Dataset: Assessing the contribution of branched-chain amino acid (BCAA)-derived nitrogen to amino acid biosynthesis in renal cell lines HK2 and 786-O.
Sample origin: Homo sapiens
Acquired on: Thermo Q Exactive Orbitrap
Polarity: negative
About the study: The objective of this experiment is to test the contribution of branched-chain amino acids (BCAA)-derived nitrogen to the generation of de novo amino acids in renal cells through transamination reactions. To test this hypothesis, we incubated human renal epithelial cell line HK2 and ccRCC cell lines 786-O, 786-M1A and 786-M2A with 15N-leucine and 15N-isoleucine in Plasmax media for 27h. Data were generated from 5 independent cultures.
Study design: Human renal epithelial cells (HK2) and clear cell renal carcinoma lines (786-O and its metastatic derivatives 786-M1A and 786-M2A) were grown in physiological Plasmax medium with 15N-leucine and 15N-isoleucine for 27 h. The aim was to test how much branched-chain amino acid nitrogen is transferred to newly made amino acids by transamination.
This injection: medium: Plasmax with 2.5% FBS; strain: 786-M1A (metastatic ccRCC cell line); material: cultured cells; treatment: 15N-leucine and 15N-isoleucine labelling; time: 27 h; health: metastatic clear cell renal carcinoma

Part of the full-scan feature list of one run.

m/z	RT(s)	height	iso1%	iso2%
206.103	438	7.4e4	-	-
176.825	438	7.1e4	-	-
75.008	438	6.2e4	-	-
260.979	438	6.0e4	-	-
204.087	438	5.5e4	-	-
258.981	438	5.2e4	-	-
101.024	439	9.5e5	6	-
173.828	439	6.3e5	-	-
172.829	439	3.1e5	-	-
154.036	439	2.4e5	-	-
114.936	439	1.1e5	-	-
115.053	439	9.1e4	-	-
223.133	439	9.1e4	-	-
175.825	439	8.6e4	-	-
213.185	439	7.9e4	-	-
171.138	440	5.4e5	-	-
95.980	440	2.8e5	-	-
160.097	440	1.3e5	-	-
202.048	440	1.1e5	-	-
103.040	440	1.0e5	-	-
131.084	440	9.2e4	-	-
158.982	440	8.3e4	-	-
284.267	440	8.1e4	-	-
141.016	440	5.4e4	-	-
168.836	442	3.6e5	-	-
177.091	442	9.8e4	-	-
219.186	442	8.5e4	-	-
219.183	442	6.9e4	-	-
199.097	442	5.8e4	-	-
211.001	442	5.4e4	-	-
138.019	443	6.0e5	-	-
170.833	443	5.5e5	-	-
124.121	443	3.4e5	-	-
125.899	443	2.8e5	-	-
174.828	443	1.4e5	-	-
455.079	443	8.3e4	-	-
121.029	444	7.9e5	-	-
129.092	444	5.9e5	-	-
114.936	444	1.4e5	-	-
264.946	447	5.0e4	-	-
114.056	448	5.8e5	8	-
194.081	448	9.1e4	-	-
183.081	449	4.7e5	-	-
197.807	449	2.7e5	-	-
195.810	449	1.8e5	-	-
199.804	449	1.6e5	-	-
219.163	449	9.2e4	-	-
226.976	449	5.8e4	-	-
198.892	449	5.4e4	-	-
335.049	451	6.7e5	-	-
165.005	451	2.3e5	-	-
183.015	451	1.5e5	-	-
224.979	451	1.5e5	-	-
182.031	452	9.1e5	6	-
166.013	452	2.5e5	-	-
189.002	452	1.5e5	-	-
213.783	452	1.0e5	-	-
139.026	452	9.0e4	-	-
211.785	452	5.7e4	-	-
116.928	453	3.1e5	-	-
171.102	453	1.1e5	-	-
167.013	453	8.8e4	-	-
348.875	453	5.2e4	-	-
76.970	454	2.2e5	-	-
119.947	454	1.2e5	-	-
215.781	454	8.9e4	-	-
202.997	454	7.7e4	-	-
110.024	454	7.5e4	-	-
219.166	454	7.4e4	-	-
336.053	454	7.2e4	-	-
230.016	454	5.6e4	-	-
121.944	454	5.3e4	-	-
146.045	454	5.2e4	-	-
176.825	454	5.1e4	-	-
155.107	456	8.8e4	-	-
167.028	456	6.9e4	-	-
180.926	457	9.5e4	-	-
228.995	457	6.4e4	-	-
102.056	460	8.6e5	-	-
246.897	461	1.0e5	-	-
219.184	461	8.3e4	-	-
165.040	462	5.9e5	-	-
142.050	462	5.8e4	-	-
129.092	463	5.7e5	-	-
116.928	463	3.5e5	-	-
259.058	463	1.5e5	-	-
261.055	463	5.2e4	-	-
85.029	465	2.5e5	-	-
145.123	465	1.7e5	-	-
214.070	465	6.1e4	-	-
285.045	465	5.9e4	-	-
94.977	465	5.1e4	-	-
121.029	466	7.4e5	-	-
84.009	466	3.6e5	-	-
220.048	466	1.3e5	20	-
219.164	466	9.1e4	-	-
103.999	467	3.4e5	-	-
76.970	467	2.4e5	-	-
286.890	467	7.2e4	-	-
160.014	467	5.4e4	-	-
203.053	468	1.2e5	-	-
130.095	468	5.8e4	-	-
219.207	468	5.0e4	-	-
116.928	470	4.4e5	-	-
262.995	470	2.3e5	-	-
142.050	470	5.6e4	-	-
260.997	471	2.4e5	-	-
112.017	471	6.8e4	-	-
219.052	471	5.6e4	-	-
111.020	472	3.2e5	-	-
183.081	472	3.2e5	-	-
85.029	472	2.6e5	-	-
244.066	472	2.2e5	-	-
115.053	472	7.2e4	-	-
164.038	474	1.3e5	-	-
219.184	474	8.5e4	-	-
116.928	475	4.9e5	-	-
163.061	475	1.1e5	-	-
227.793	477	5.2e4	-	-
289.069	480	8.0e4	-	-
289.006	480	5.8e4	-	-
223.797	481	3.1e5	-	-
111.020	481	2.6e5	-	-
221.800	481	2.2e5	-	-
225.795	481	2.0e5	-	-
253.092	481	1.3e5	-	-
247.046	481	7.5e4	-	-
94.993	481	6.7e4	-	-
265.147	481	6.5e4	-	-
267.024	485	1.3e5	-	-
90.971	486	3.7e5	-	-
170.996	487	3.4e5	-	-
127.897	487	2.8e5	-	-
173.092	487	1.5e5	-	-
116.928	489	5.6e5	-	-
206.046	489	7.2e4	-	-
94.977	489	5.2e4	-	-
122.967	490	1.2e5	-	-
114.936	493	2.3e5	-	-
294.903	494	1.6e5	-	-
93.019	494	8.0e4	-	-
328.878	494	6.3e4	-	-
146.965	496	4.0e5	-	-
95.980	496	3.7e5	-	-
76.970	496	2.7e5	-	-
127.897	496	2.6e5	-	-
273.882	496	7.0e4	-	-
125.900	498	6.6e5	-	-
140.919	498	8.6e4	-	-
332.858	498	7.6e4	-	-
94.992	498	6.4e4	-	-
258.920	498	6.0e4	-	-
103.999	499	4.0e5	-	-
334.895	499	2.0e5	-	-
184.967	499	1.8e5	-	-
167.057	499	1.1e5	-	-
166.957	499	9.2e4	-	-
142.917	499	8.7e4	-	-
330.861	499	7.1e4	-	-
272.921	499	5.5e4	-	-
121.029	500	7.3e5	-	-
178.815	500	2.3e5	-	-
400.867	502	1.2e5	-	-
313.930	503	2.3e5	-	-
275.053	503	1.6e5	-	-
254.881	503	1.6e5	-	-
312.913	503	9.6e4	-	-
140.978	503	8.8e4	-	-
154.947	504	7.6e5	-	-
85.029	504	2.8e5	-	-
252.883	504	1.4e5	-	-
206.949	504	8.5e4	-	-
277.050	504	5.9e4	-	-
131.046	504	5.1e4	-	-
146.965	505	3.1e5	-	-
93.019	505	8.9e4	-	-
377.982	505	5.0e4	-	-
162.959	507	2.9e5	-	-
176.817	507	1.5e5	-	-
302.072	507	9.5e4	-	-
90.971	508	3.9e5	-	-
188.939	508	1.4e5	-	-
180.812	508	1.1e5	-	-
89.024	509	3.8e5	-	-
239.076	509	7.3e4	-	-
312.010	509	6.0e4	-	-
129.092	512	5.3e5	-	-
228.931	512	3.9e5	-	-
222.914	512	7.3e4	-	-
244.905	512	5.0e4	-	-
173.957	513	4.5e5	-	-
85.029	513	2.5e5	-	-
268.924	513	6.8e4	-	-
94.983	513	6.0e4	-	-
132.867	514	6.4e5	-	-
217.029	514	5.8e5	9	-
80.917	514	1.8e5	-	-
211.001	514	8.6e4	-	-
262.907	516	6.1e4	-	-
78.919	517	1.6e5	-	-
